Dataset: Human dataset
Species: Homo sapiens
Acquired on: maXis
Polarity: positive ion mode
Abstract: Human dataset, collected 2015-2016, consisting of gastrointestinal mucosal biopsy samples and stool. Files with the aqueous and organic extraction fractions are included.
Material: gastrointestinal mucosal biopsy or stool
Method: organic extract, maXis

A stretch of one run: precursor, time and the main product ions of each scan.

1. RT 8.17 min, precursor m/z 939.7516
321.2096 1
339.2212 19
340.2243 4
357.2318 31
358.2343 5
375.2422 9
376.2437 2
639.4864 100
640.4891 33
641.4898 7

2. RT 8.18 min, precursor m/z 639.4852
321.2095 26
322.2104 9
323.2065 3
323.2552 9
324.2570 2
337.2719 15
338.2727 3
339.2200 100
340.2237 16
341.2245 2
357.2304 90
358.2329 22
359.2362 2
375.2411 32
376.2452 7
380.2519 3
381.2465 2
639.4858 29

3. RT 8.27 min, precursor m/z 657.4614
185.0112 25
189.0075 15
203.0217 13
213.0426 14
215.0585 23
271.0861 35
299.1150 49
337.1799 33
339.1834 61
340.1834 23
341.1787 22
355.1903 52
357.1939 47
359.1924 17
359.2566 100
360.2596 30
373.1904 16
657.4556 16

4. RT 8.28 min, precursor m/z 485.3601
123.1121 2
146.0607 2
149.1331 2
159.1189 2
182.0933 2
188.0749 2
189.1236 2
197.1171 2
234.9431 2
257.1234 2
313.1861 2
321.2065 3
321.2795 9
339.2180 2
357.2332 2
450.8027 2
483.3466 2
485.3593 100

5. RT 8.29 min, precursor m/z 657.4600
170.9967 22
185.0107 29
189.0056 32
199.0249 23
271.0843 30
299.1154 65
321.2399 68
322.2419 22
337.1795 39
339.1837 61
341.1772 26
355.1884 37
357.1910 27
358.1940 20
359.2562 100
373.1883 51
375.1850 32
657.4518 21

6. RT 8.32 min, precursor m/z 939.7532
337.2037 17
338.2081 5
339.2218 19
343.2216 65
344.2235 13
355.2158 41
356.2184 11
357.2297 23
373.2263 32
374.2300 9
375.2375 11
635.4543 24
636.4600 21
637.4698 100
638.4737 46
639.4849 68
640.4885 22
641.4845 9

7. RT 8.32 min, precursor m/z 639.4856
321.2076 20
323.2937 7
337.2054 38
338.2116 11
339.2203 63
340.2219 11
343.2219 100
344.2274 9
355.2166 63
356.2199 15
357.2308 62
358.2355 15
373.2258 71
374.2276 18
375.2408 25
376.2487 7
637.4722 16
639.4832 17

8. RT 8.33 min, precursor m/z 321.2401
113.0563 13
119.0624 6
135.1144 12
139.1078 7
141.0591 7
147.1202 9
149.1310 7
153.1351 8
167.1410 10
177.1581 7
194.8669 8
221.0927 8
236.1242 7
241.1137 7
247.2442 7
252.1114 8
253.1132 7
321.2382 100

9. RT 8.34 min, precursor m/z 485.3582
105.0445 3
107.0860 4
175.1453 4
187.0308 5
188.0766 4
229.1334 4
235.1832 4
300.2648 5
302.0953 3
321.2727 11
325.2131 4
340.2205 6
355.1738 4
357.2250 5
373.2235 3
483.3135 4
483.3792 8
485.3579 100

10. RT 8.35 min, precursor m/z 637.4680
281.2491 5
321.2091 9
321.2364 14
337.2043 82
338.2054 11
339.2191 54
340.2204 8
343.2204 23
355.2139 100
356.2208 25
357.2306 53
373.2251 97
374.2275 19
375.2393 22
380.2426 5
635.3701 5
635.4482 27
637.4661 18

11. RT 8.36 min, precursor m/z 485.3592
167.9903 4
175.0298 4
187.0359 9
188.0437 4
204.9800 5
217.2027 4
321.2407 4
321.2769 13
322.2790 5
331.2459 5
339.2132 5
340.2218 4
355.2122 6
367.1790 4
372.2378 4
373.2386 6
375.2080 5
485.3592 100

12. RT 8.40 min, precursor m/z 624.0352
289.9445 1
321.2410 5
322.2445 4
323.2484 2
331.9548 1
351.9608 1
393.9723 3
413.9792 2
415.9744 1
455.9883 2
457.9839 1
475.9951 3
477.9905 5
540.0077 12
541.0100 2
558.0173 4
622.0320 100
624.0340 3

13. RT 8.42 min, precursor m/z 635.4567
147.0448 4
299.2539 4
321.2435 5
337.2091 57
338.2102 20
338.3397 2
339.2098 7
355.2167 100
356.2193 18
357.2227 4
373.1817 3
373.2253 49
374.2311 10
375.2255 4
377.2161 3
378.2430 3
633.4171 5
635.4566 40

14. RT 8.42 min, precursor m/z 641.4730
97.1010 1
135.1175 1
189.1677 1
281.2480 2
299.2558 2
300.2630 1
343.2233 100
344.2263 18
345.2316 3
346.2325 2
356.2157 1
360.2185 1
361.2332 12
362.2370 3
621.4665 8
622.4700 4

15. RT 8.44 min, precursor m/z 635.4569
103.0414 3
135.1221 3
141.1284 3
147.0459 5
337.2081 71
338.2126 16
339.2124 4
341.7553 2
351.3154 2
355.2153 100
356.2196 14
357.2153 3
373.2267 39
374.2299 8
378.2333 4
396.2422 4
633.4214 5
635.4556 30

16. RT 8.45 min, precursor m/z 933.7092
337.2066 11
338.2095 2
355.2170 17
356.2200 4
373.2274 7
374.2299 2
635.4580 100
636.4605 35
637.4622 8

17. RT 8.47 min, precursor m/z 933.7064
337.2055 10
338.2089 2
355.2163 17
356.2195 3
373.2258 7
374.2294 1
635.4562 100
636.4581 33
637.4604 7

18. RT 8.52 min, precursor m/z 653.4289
215.0583 37
217.0543 19
243.0545 15
271.0844 37
273.0790 21
284.0919 18
289.0939 18
299.1160 23
353.1755 16
355.1783 44
356.1823 15
357.1753 27
371.1895 38
373.1879 100
374.1907 38
375.1848 40
391.2015 25
653.4286 29

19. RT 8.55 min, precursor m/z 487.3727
107.0859 5
109.0994 5
121.1016 5
141.1271 6
160.0744 4
189.0747 5
198.1246 4
208.1272 4
253.2525 5
337.2059 62
338.2119 12
355.2168 100
356.2189 28
357.2233 6
373.2260 43
374.2296 9
378.2381 5
485.3616 48

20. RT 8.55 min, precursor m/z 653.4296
198.1287 27
215.0583 46
271.0853 41
284.0908 27
299.1115 29
337.2036 51
353.1761 28
355.1805 45
355.2162 80
358.2631 100
358.7666 27
371.1891 48
373.1907 58
373.2255 43
374.1887 39
375.1841 24
635.4562 20
653.4267 27

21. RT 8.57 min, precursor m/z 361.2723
106.0735 14
113.0472 12
115.0097 13
142.1246 12
143.0356 15
151.0140 19
157.0020 13
165.0347 14
181.0555 13
198.1383 13
245.1127 15
321.2380 33
337.2030 32
339.2004 12
343.2162 18
346.2307 12
355.2156 36
361.2715 100

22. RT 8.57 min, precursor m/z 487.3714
97.1068 6
105.0694 7
109.1006 7
141.1277 9
159.1087 6
179.1449 11
225.0799 7
299.2565 8
337.2063 51
338.2059 11
355.2158 100
356.2193 30
357.2264 7
359.2062 6
373.2253 48
374.2274 13
377.2314 10
485.3552 24

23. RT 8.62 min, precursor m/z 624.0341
289.9433 1
331.9533 2
351.9605 1
393.9702 4
413.9769 2
415.9714 2
455.9869 2
475.9931 2
477.9891 5
540.0057 13
541.0086 2
558.0156 4
622.0291 100
624.0321 3

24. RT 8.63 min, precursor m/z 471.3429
119.0833 4
126.0957 3
133.1049 3
147.1177 4
221.1169 3
229.1644 3
262.1318 3
321.2701 3
322.2809 7
322.3052 5
332.1920 4
333.1758 3
348.2065 4
355.2162 5
359.2029 3
468.4222 5
469.3351 4
471.3437 100

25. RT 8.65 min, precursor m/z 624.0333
331.9539 2
393.9694 3
413.9760 1
415.9712 1
455.9874 2
475.9930 3
477.9890 5
540.0060 11
541.0089 2
558.0161 3
622.0294 100
624.0314 2

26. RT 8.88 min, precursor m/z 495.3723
155.0084 10
183.1046 6
207.1005 6
229.2170 15
231.0355 7
266.2026 6
267.1627 72
268.1659 28
269.1694 6
271.0617 6
275.2069 8
285.1743 62
286.1798 16
303.1837 100
304.1862 11
305.1933 6
320.2700 6
321.1955 12

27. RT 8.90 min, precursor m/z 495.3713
151.0747 22
159.1388 7
206.9713 8
229.2174 12
231.0323 15
257.7268 8
267.1631 67
268.1675 16
271.0622 21
285.1747 97
286.1747 28
303.1835 100
304.1860 17
305.1853 9
321.1961 17
322.3710 9
352.3602 7
493.3292 8

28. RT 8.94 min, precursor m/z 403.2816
98.9570 6
123.0843 6
139.0105 5
151.0753 100
152.0768 7
161.1282 6
187.1089 5
189.1726 5
191.1029 12
205.1272 5
250.0022 5
311.9462 5
317.1805 16
319.1982 7
335.1921 8
387.2857 5
388.2258 5
403.2820 23

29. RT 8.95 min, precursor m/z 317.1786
114.0480 12
127.0808 7
143.0033 9
169.0393 7
174.0807 9
179.0257 9
189.0428 10
203.8704 10
205.2053 7
227.0964 11
252.1203 7
252.1466 8
255.0992 8
273.1229 7
297.1196 7
305.1409 9
307.1850 7
317.1790 100

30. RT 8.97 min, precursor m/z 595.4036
117.1338 2
175.1146 2
230.9460 2
273.0282 2
301.2045 9
315.9875 2
317.1797 100
317.2588 2
318.1829 22
319.1851 6
319.2234 2
320.1989 2
335.1901 67
336.1937 17
358.2086 2
359.2115 2
387.8073 2
533.2472 2

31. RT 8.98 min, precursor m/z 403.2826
117.9587 25
119.9572 11
131.9748 11
151.0755 100
152.0798 21
167.0146 12
185.0082 10
186.9569 11
191.1090 29
210.9647 10
285.9803 12
287.9695 11
309.9720 13
317.1800 27
318.1848 34
329.9633 11
335.1854 17
401.3109 19

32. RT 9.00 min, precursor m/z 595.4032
155.1027 3
233.1592 3
239.0982 3
240.0531 3
262.3066 6
263.2422 4
301.2007 5
302.2033 5
315.8866 4
317.1792 100
318.1814 31
331.1746 4
335.1903 75
336.1920 14
337.1921 6
383.6754 3
425.1864 3
447.2397 4

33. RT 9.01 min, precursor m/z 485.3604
159.0160 5
161.0804 5
191.0226 5
219.0629 5
219.1215 6
270.0995 5
278.9829 5
317.1755 6
331.1746 5
333.1296 7
344.2526 5
399.1291 8
402.3522 5
412.2002 5
440.6729 6
482.3807 8
483.3755 9
485.3599 100

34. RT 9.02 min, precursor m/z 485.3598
120.0770 4
151.1498 4
159.0635 3
184.9809 4
189.1636 3
201.1631 4
211.0917 3
213.0277 4
216.1208 5
237.1324 4
285.1729 3
298.6745 3
317.1822 4
376.8451 4
449.2583 4
464.8506 4
483.3765 5
485.3583 100

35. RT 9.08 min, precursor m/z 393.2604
119.0887 20
149.0269 15
149.1303 12
161.1129 14
190.9917 11
222.0263 11
249.1734 11
257.0430 13
259.2494 12
262.9669 12
266.2171 12
267.1600 12
317.1808 11
328.9823 10
333.2430 19
335.1949 14
350.0173 13
393.2584 100

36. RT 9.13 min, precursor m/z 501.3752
101.0588 6
119.0866 5
123.0789 6
140.9909 5
178.9911 7
186.9674 6
199.1188 6
221.9998 8
232.9156 5
283.1060 5
328.1529 5
330.3196 6
335.1916 6
386.2673 5
387.0974 7
427.1574 7
499.3675 7
501.3742 100

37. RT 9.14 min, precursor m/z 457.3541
109.1017 9
110.1123 12
119.0845 20
149.1321 18
161.1400 10
163.1481 21
187.1470 14
189.1630 26
191.1781 26
192.9773 9
203.1785 16
204.1794 13
231.2127 12
315.2531 10
372.2458 10
411.3615 21
412.3643 11
457.3516 100

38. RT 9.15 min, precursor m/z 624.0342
289.9452 1
331.9545 2
351.9603 2
393.9703 2
413.9776 2
415.9737 2
455.9880 2
475.9939 3
477.9890 6
540.0069 13
541.0093 2
558.0168 5
622.0305 100
624.0345 2

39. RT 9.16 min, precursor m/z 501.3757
98.9789 8
165.0827 8
170.1047 9
191.1737 8
212.0673 9
240.0436 8
278.9195 10
292.2369 11
293.1869 9
295.0812 10
333.2310 8
353.3548 9
457.3038 10
483.3402 8
487.3109 10
499.3661 13
499.3778 12
501.3751 100

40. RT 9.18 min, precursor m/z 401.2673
98.9629 12
115.9618 13
117.9591 19
122.9954 7
126.9676 10
131.9738 9
133.9743 15
144.9895 7
152.0740 8
159.9410 8
174.0340 8
203.0990 7
205.9908 7
227.9347 7
266.9355 9
341.2464 14
352.9441 7
401.2665 100

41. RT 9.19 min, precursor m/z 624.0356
331.9552 1
351.9601 1
393.9717 3
413.9786 2
415.9730 1
455.9874 2
475.9944 3
477.9907 4
540.0069 11
541.0101 1
558.0186 4
622.0318 100
624.0361 3

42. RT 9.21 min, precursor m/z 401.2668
115.9652 14
118.9674 7
131.0923 7
164.0213 8
227.9283 11
229.9400 7
244.9257 7
247.9341 10
269.9344 9
277.1983 8
297.9702 7
311.1920 7
317.1768 7
329.2001 11
332.9694 8
393.9727 7
399.3045 7
401.2661 100

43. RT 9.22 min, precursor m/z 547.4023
112.9858 6
136.9977 7
160.0515 8
256.0937 6
293.1790 67
294.1841 9
295.1257 6
295.1803 7
311.1905 100
311.2364 7
312.1910 28
315.1848 10
329.2003 33
336.1911 6
429.1223 8
493.2391 8
496.0058 7
545.3947 20

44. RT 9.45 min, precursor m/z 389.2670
104.0519 10
121.0474 9
132.9630 9
147.0841 9
149.0227 13
154.9935 9
161.1386 14
167.0042 9
189.1621 14
213.1033 11
225.9377 9
249.1884 12
308.9951 10
323.0576 10
338.2452 12
351.2292 10
351.3078 10
389.2648 100

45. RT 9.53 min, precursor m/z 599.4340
303.2225 2
319.1945 49
320.1968 14
321.2064 2
322.2256 2
335.1842 1
337.2050 100
338.2087 17
339.2021 3
339.2374 2
341.1978 2
344.2373 1
355.2152 10
356.1360 1
356.2227 2
360.2229 2
361.2205 1
378.2304 1

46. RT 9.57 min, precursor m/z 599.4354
303.2147 1
319.1956 55
320.1628 1
320.1993 13
321.2001 3
321.2278 2
322.2293 2
337.2060 100
338.2084 20
339.2069 3
340.2220 1
341.1921 2
355.2158 9
356.2189 2
360.2198 3
361.2257 2

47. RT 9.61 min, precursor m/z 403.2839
100.0253 4
100.9991 4
117.9582 5
139.1119 3
177.0585 3
179.1035 3
228.0489 3
229.9342 4
247.9274 5
313.9480 3
318.1548 3
319.1953 15
325.2331 4
337.2054 18
337.9895 3
343.2626 5
355.2166 4
403.2827 100

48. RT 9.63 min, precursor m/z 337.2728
96.9592 23
128.9861 21
135.1212 24
140.9841 18
148.9922 21
158.9764 19
167.0021 36
167.0365 30
170.9933 18
171.0320 20
172.9918 19
174.9895 36
185.0126 29
189.0053 17
223.0817 19
319.1949 37
320.1907 20
337.2719 100

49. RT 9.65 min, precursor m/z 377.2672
113.0591 20
122.9798 13
153.0208 14
169.0164 12
170.9952 15
174.9883 23
182.9997 18
184.9835 12
185.0092 16
189.0065 30
199.0024 23
199.0301 19
225.0427 15
254.0901 14
295.2625 16
337.1642 14
337.2696 17
377.2658 100

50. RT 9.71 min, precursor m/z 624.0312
289.9419 1
331.9517 2
351.9575 1
393.9686 3
413.9748 2
415.9720 2
455.9865 3
475.9919 3
477.9886 5
540.0038 13
541.0073 2
558.0138 4
622.0280 100
624.0324 2

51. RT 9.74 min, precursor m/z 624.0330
331.9550 1
351.9581 1
393.9697 3
413.9760 2
415.9720 2
455.9867 2
457.9821 1
475.9929 4
477.9892 5
540.0049 12
541.0087 2
558.0147 4
622.0288 100
624.0323 2

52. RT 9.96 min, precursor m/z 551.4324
142.9378 15
163.1476 13
165.1595 12
257.2465 22
294.8580 13
295.1938 79
296.2003 14
313.2042 92
314.2082 20
315.2156 12
331.2151 100
332.2146 31
336.2536 11
349.2188 12
394.2731 13
413.3427 12
419.1770 11
485.3586 21

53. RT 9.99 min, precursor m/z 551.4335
95.0854 12
161.0599 12
177.1664 12
217.2051 15
218.1116 14
257.2460 17
295.1952 51
296.1952 26
303.2350 18
313.2047 75
331.2147 100
335.2521 17
338.1932 16
349.2252 20
419.1952 13
485.3607 20
495.2723 12
549.3665 13

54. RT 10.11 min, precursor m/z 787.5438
117.0903 10
160.1393 10
161.1357 11
184.0857 17
187.1061 10
193.1099 14
259.0604 11
338.3688 10
339.2260 10
351.2771 10
355.2668 13
356.2518 11
367.6559 11
395.2563 34
513.3874 11
590.3570 10
601.2482 11
787.5453 100

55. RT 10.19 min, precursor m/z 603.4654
175.0642 3
195.0704 2
201.1630 2
203.1409 3
221.1538 5
243.1367 2
305.2305 4
321.2105 48
322.2161 16
323.2155 2
339.2211 100
340.2235 21
341.2278 3
357.2317 30
358.2360 9
380.2506 3
403.2753 2
600.4147 2

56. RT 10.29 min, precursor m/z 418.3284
109.0614 13
133.1050 9
137.0231 9
137.0597 23
138.0676 12
145.0632 9
149.1353 9
154.0827 15
163.0792 10
177.0899 20
179.0016 10
179.0256 9
184.9857 10
185.0122 9
206.1186 9
244.1181 11
281.1704 10
418.3260 100

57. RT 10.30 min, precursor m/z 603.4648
201.1656 2
203.1521 3
215.0918 4
277.1270 4
305.2221 3
309.1214 10
321.0533 3
321.1147 4
321.2097 54
322.2122 17
339.2206 100
340.2227 25
341.2326 3
357.2314 32
358.2344 6
379.1699 2
382.2298 3
424.3320 2

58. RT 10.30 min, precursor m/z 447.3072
121.1073 8
145.9756 7
149.0235 9
151.0765 13
151.1031 9
161.0978 9
167.0707 12
177.0923 7
321.2111 13
339.2154 14
340.2256 7
373.1831 7
387.2855 11
388.2845 8
408.3091 8
411.3590 11
438.2602 7
447.3078 100

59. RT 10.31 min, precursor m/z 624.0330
331.9537 2
351.9599 1
393.9710 3
413.9765 2
415.9710 2
455.9876 3
475.9942 3
477.9891 4
540.0052 11
541.0086 2
558.0161 4
622.0301 100
624.0341 2

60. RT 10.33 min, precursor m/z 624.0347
331.9550 1
351.9604 1
393.9717 3
413.9781 1
415.9735 2
455.9885 2
457.9841 1
475.9944 2
477.9908 4
540.0073 11
541.0098 2
558.0177 4
622.0320 100
624.0343 2
